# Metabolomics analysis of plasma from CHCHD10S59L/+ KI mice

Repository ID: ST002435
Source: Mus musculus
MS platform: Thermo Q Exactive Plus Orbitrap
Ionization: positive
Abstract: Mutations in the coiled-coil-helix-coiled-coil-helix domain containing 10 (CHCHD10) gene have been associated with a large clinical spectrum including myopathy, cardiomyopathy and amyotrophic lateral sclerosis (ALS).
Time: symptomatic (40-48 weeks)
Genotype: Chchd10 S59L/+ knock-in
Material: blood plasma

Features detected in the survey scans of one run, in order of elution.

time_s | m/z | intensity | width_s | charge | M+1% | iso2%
8 | 130.160 | 4.1e5 | 13 | - | - | -
17 | 130.160 | 4.0e5 | 3 | - | - | -
17 | 112.076 | 5.4e5 | 22 | - | - | -
23 | 130.160 | 4.1e5 | 3 | - | - | -
25 | 130.160 | 3.9e5 | 4 | - | - | -
32 | 139.123 | 1.1e6 | 16 | 1 | 8 | -
44 | 124.087 | 5.0e5 | 14 | - | - | -
46 | 130.160 | 4.1e5 | 36 | - | - | -
49 | 112.076 | 5.7e5 | 32 | - | - | -
49 | 124.087 | 5.1e5 | 11 | - | - | -
57 | 807.224 | 8.8e5 | 6 | - | - | -
60 | 124.087 | 4.2e5 | 12 | - | - | -
60 | 806.216 | 4.0e5 | 2 | - | - | -
61 | 736.139 | 8.1e5 | 2 | - | - | -
61 | 737.144 | 7.5e5 | 2 | - | - | -
61 | 666.060 | 5.4e5 | 2 | 1 | 59 | -
61 | 271.061 | 4.4e5 | 4 | 1 | 19 | -
61 | 255.066 | 2.0e6 | 4 | 1 | 16 | -
62 | 351.018 | 4.6e5 | 4 | 1 | 15 | -
63 | 243.102 | 4.5e5 | 3 | 1 | 17 | -
63 | 335.023 | 6.8e5 | 3 | 1 | 17 | -
63 | 133.053 | 6.1e5 | 2 | - | - | -
63 | 136.040 | 4.5e5 | 3 | 1 | 9 | -
66 | 792.674 | 4.2e5 | 4 | 1 | 55 | -
66 | 766.659 | 6.7e5 | 3 | 1 | 51 | -
66 | 680.572 | 5.7e5 | 3 | - | - | -
66 | 780.638 | 4.3e5 | 3 | 1 | 61 | -
66 | 768.581 | 2.4e6 | 4 | 1 | 56 | -
66 | 693.548 | 1.6e6 | 3 | 1 | 38 | -
66 | 740.549 | 1.3e6 | 3 | 1 | 60 | 19
66 | 687.574 | 7.1e5 | 3 | 1 | 50 | -
66 | 577.521 | 5.5e5 | 4 | 1 | 39 | -
66 | 764.643 | 5.3e5 | 3 | 1 | 65 | -
66 | 575.505 | 5.2e5 | 4 | 1 | 56 | -
66 | 416.269 | 4.6e5 | 3 | - | - | -
66 | 794.616 | 4.5e5 | 2 | 1 | 54 | -
66 | 764.608 | 4.4e5 | 3 | 1 | 41 | -
66 | 722.595 | 4.0e5 | 3 | 1 | 56 | -
67 | 162.055 | 9.0e5 | 4 | - | - | -
67 | 784.575 | 6.7e5 | 3 | - | - | -
67 | 261.186 | 5.1e5 | 5 | - | - | -
67 | 242.012 | 4.3e5 | 3 | - | - | -
67 | 663.573 | 2.8e6 | 3 | 1 | 48 | 13
67 | 319.228 | 2.4e6 | 3 | 1 | 23 | -
67 | 679.569 | 1.0e6 | 3 | - | - | -
67 | 279.196 | 9.1e5 | 3 | 1 | 17 | -
67 | 714.607 | 8.3e5 | 3 | 1 | 51 | -
67 | 319.285 | 8.0e5 | 3 | - | - | -
67 | 336.312 | 7.4e5 | 3 | - | - | -
67 | 666.534 | 6.0e5 | 3 | 1 | 49 | -
67 | 128.063 | 5.4e5 | 7 | - | - | -
67 | 702.216 | 5.2e5 | 3 | 1 | 59 | 40
67 | 339.290 | 4.5e5 | 6 | - | - | -
67 | 722.609 | 4.3e5 | 3 | 1 | 69 | -
67 | 801.553 | 4.3e5 | 3 | - | - | -
67 | 601.521 | 4.0e5 | 3 | - | - | -
67 | 736.590 | 1.8e6 | 3 | 1 | 50 | -
67 | 677.553 | 1.5e6 | 3 | 1 | 58 | -
67 | 719.564 | 1.4e6 | 3 | 1 | 45 | 27
67 | 738.605 | 1.3e6 | 3 | 1 | 51 | 24
67 | 632.397 | 9.8e5 | 3 | 1 | 49 | -
67 | 636.558 | 8.8e5 | 3 | 1 | 38 | -
67 | 243.211 | 8.7e5 | 5 | 1 | 24 | -
67 | 712.591 | 8.5e5 | 3 | 1 | 52 | -
67 | 628.197 | 6.4e5 | 2 | 1 | 39 | 44
67 | 695.563 | 5.8e5 | 3 | - | - | -
67 | 661.558 | 5.3e5 | 4 | - | - | -
67 | 703.568 | 5.3e5 | 4 | 1 | 48 | -
67 | 205.123 | 4.9e5 | 3 | - | - | -
67 | 189.164 | 4.9e5 | 6 | - | - | -
67 | 701.553 | 4.8e5 | 4 | 1 | 44 | -
67 | 786.590 | 4.8e5 | 4 | 1 | 50 | -
67 | 633.511 | 4.8e5 | 3 | 1 | 45 | -
67 | 717.548 | 4.5e5 | 3 | - | - | -
67 | 203.180 | 4.4e5 | 6 | - | - | -
67 | 663.456 | 2.7e6 | 3 | 1 | 50 | 12
67 | 161.133 | 1.9e6 | 9 | - | - | -
67 | 615.370 | 1.6e6 | 3 | 1 | 35 | -
67 | 752.584 | 8.9e5 | 3 | - | - | -
67 | 770.594 | 7.7e5 | 5 | 1 | 54 | 21
67 | 680.483 | 5.9e5 | 3 | 1 | 41 | -
67 | 640.518 | 4.9e5 | 3 | 1 | 47 | -
67 | 631.496 | 4.8e5 | 3 | 1 | 39 | -
67 | 615.501 | 4.0e5 | 3 | - | - | -
68 | 754.601 | 1.7e6 | 3 | 1 | 55 | 16
68 | 315.196 | 1.4e6 | 10 | 1 | 22 | -
68 | 621.313 | 1.2e6 | 3 | 1 | 34 | -
68 | 347.186 | 8.9e5 | 5 | - | - | -
68 | 638.339 | 7.5e5 | 3 | 1 | 38 | -
68 | 648.392 | 6.4e5 | 3 | 1 | 40 | -
68 | 576.468 | 5.3e5 | 3 | 1 | 35 | -
68 | 590.484 | 4.1e5 | 3 | - | - | -
68 | 229.196 | 4.0e5 | 5 | - | - | -
68 | 733.543 | 6.0e5 | 4 | 1 | 43 | -
68 | 223.064 | 5.6e5 | 4 | - | - | -
68 | 397.384 | 5.0e5 | 3 | - | - | -
68 | 668.548 | 4.7e5 | 3 | 1 | 61 | -
68 | 335.223 | 1.8e6 | 9 | 1 | 24 | -
68 | 371.102 | 1.1e6 | 3 | 1 | 31 | 17
68 | 365.197 | 7.2e5 | 5 | 1 | 24 | -
68 | 257.227 | 4.9e5 | 5 | - | - | -
68 | 753.589 | 4.5e5 | 3 | - | - | -
68 | 259.243 | 4.1e5 | 4 | - | - | -
68 | 682.366 | 1.3e6 | 3 | 1 | 38 | -
68 | 419.317 | 1.1e6 | 3 | 1 | 33 | -
69 | 472.335 | 1.0e6 | 3 | 1 | 38 | 28
69 | 165.091 | 9.1e5 | 5 | - | - | -
69 | 408.370 | 5.3e5 | 3 | - | - | -
69 | 353.233 | 4.6e5 | 6 | - | - | -
69 | 446.373 | 4.4e5 | 4 | - | - | -
69 | 431.180 | 1.9e6 | 3 | 1 | 25 | -
69 | 149.024 | 1.7e6 | 4 | - | - | -
69 | 391.285 | 1.4e6 | 3 | 1 | 25 | -
69 | 380.338 | 1.4e6 | 3 | - | - | -
69 | 484.307 | 1.2e6 | 2 | - | - | -
69 | 544.365 | 1.2e6 | 3 | 1 | 35 | -
69 | 460.296 | 1.2e6 | 3 | 1 | 23 | -
69 | 544.317 | 9.5e5 | 2 | 1 | 42 | -
69 | 363.312 | 8.4e5 | 3 | - | - | -
69 | 530.314 | 6.2e5 | 2 | - | - | -
69 | 513.286 | 6.1e5 | 3 | - | - | -
69 | 307.191 | 5.6e5 | 7 | - | - | -
69 | 642.533 | 4.0e5 | 3 | 1 | 43 | -
69 | 395.244 | 5.8e5 | 3 | - | - | -
69 | 463.379 | 5.2e5 | 2 | - | - | -
70 | 172.116 | 6.4e5 | 2 | - | - | -
70 | 452.396 | 7.5e5 | 3 | - | - | -
70 | 281.248 | 4.0e5 | 3 | - | - | -
70 | 445.369 | 1.8e6 | 5 | - | - | -
70 | 326.234 | 1.4e6 | 3 | - | - | -
70 | 385.349 | 1.0e6 | 9 | 1 | 37 | -
70 | 410.245 | 9.9e5 | 2 | 1 | 29 | -
70 | 333.171 | 9.5e5 | 3 | - | - | -
70 | 694.581 | 9.0e5 | 2 | - | - | -
70 | 411.230 | 7.8e5 | 3 | - | - | -
70 | 85.065 | 7.6e5 | 2 | - | - | -
70 | 223.170 | 6.6e5 | 4 | - | - | -
70 | 247.134 | 6.5e5 | 3 | - | - | -
70 | 233.227 | 5.5e5 | 5 | - | - | -
70 | 500.303 | 4.4e5 | 2 | - | - | -
71 | 270.171 | 2.9e6 | 2 | - | - | -
71 | 478.464 | 1.9e6 | 2 | 1 | 31 | -
71 | 252.160 | 1.7e6 | 2 | - | - | -
71 | 424.365 | 1.5e6 | 2 | 1 | 23 | -
71 | 169.086 | 1.3e6 | 7 | - | - | -
71 | 327.232 | 1.0e6 | 3 | - | - | -
71 | 104.063 | 9.2e5 | 3 | - | - | -
71 | 163.076 | 7.4e5 | 3 | - | - | -
71 | 343.228 | 7.2e5 | 3 | - | - | -
71 | 464.448 | 6.6e5 | 2 | - | - | -
71 | 187.112 | 6.5e5 | 4 | - | - | -
71 | 217.159 | 6.2e5 | 4 | - | - | -
71 | 523.247 | 6.1e5 | 4 | - | - | -
71 | 207.123 | 5.7e5 | 2 | - | - | -
71 | 148.076 | 5.3e5 | 3 | - | - | -
71 | 396.422 | 5.3e5 | 2 | - | - | -
71 | 201.128 | 4.6e5 | 2 | - | - | -
71 | 323.259 | 4.5e5 | 2 | - | - | -
71 | 265.217 | 4.5e5 | 2 | - | - | -
71 | 257.191 | 4.4e5 | 5 | - | - | -
71 | 127.076 | 2.1e6 | 4 | - | - | -
71 | 235.170 | 1.1e6 | 3 | - | - | -
71 | 543.345 | 9.8e5 | 2 | - | - | -
71 | 638.518 | 9.5e5 | 2 | 1 | 49 | -
71 | 235.133 | 8.3e5 | 3 | - | - | -
71 | 129.070 | 8.2e5 | 11 | - | - | -
71 | 408.240 | 7.6e5 | 3 | - | - | -
71 | 187.097 | 6.7e5 | 4 | - | - | -
71 | 325.217 | 5.3e5 | 2 | - | - | -
71 | 485.012 | 4.6e5 | 2 | - | - | -
71 | 289.217 | 4.3e5 | 2 | - | - | -
71 | 292.192 | 4.0e5 | 2 | - | - | -
71 | 199.112 | 3.9e5 | 3 | - | - | -
71 | 516.334 | 2.5e6 | 3 | 1 | 33 | -
71 | 483.276 | 2.5e6 | 5 | - | - | -
71 | 368.390 | 2.4e6 | 2 | - | - | -
71 | 366.374 | 1.8e6 | 2 | 1 | 35 | -
71 | 301.217 | 1.8e6 | 3 | 1 | 21 | -
71 | 325.238 | 1.6e6 | 3 | - | - | -
71 | 307.228 | 1.5e6 | 2 | - | - | -
71 | 340.264 | 1.4e6 | 3 | 1 | 32 | -
71 | 499.270 | 1.4e6 | 4 | - | - | -
71 | 217.123 | 1.4e6 | 3 | - | - | -
71 | 399.327 | 1.2e6 | 2 | - | - | -
71 | 238.144 | 9.9e5 | 2 | - | - | -
71 | 450.432 | 8.9e5 | 2 | - | - | -
71 | 447.276 | 8.6e5 | 3 | - | - | -
71 | 359.223 | 8.0e5 | 3 | - | - | -
71 | 129.091 | 7.1e5 | 3 | - | - | -
71 | 221.118 | 6.7e5 | 3 | - | - | -
71 | 397.249 | 6.6e5 | 2 | - | - | -
71 | 321.244 | 6.5e5 | 3 | - | - | -
71 | 464.302 | 6.2e5 | 2 | - | - | -
71 | 143.086 | 5.7e5 | 6 | - | - | -
71 | 251.238 | 5.7e5 | 2 | - | - | -
71 | 305.249 | 5.6e5 | 2 | - | - | -
71 | 179.107 | 5.2e5 | 3 | - | - | -
71 | 229.123 | 5.0e5 | 2 | - | - | -
71 | 436.417 | 4.8e5 | 2 | - | - | -
71 | 395.234 | 4.8e5 | 2 | - | - | -
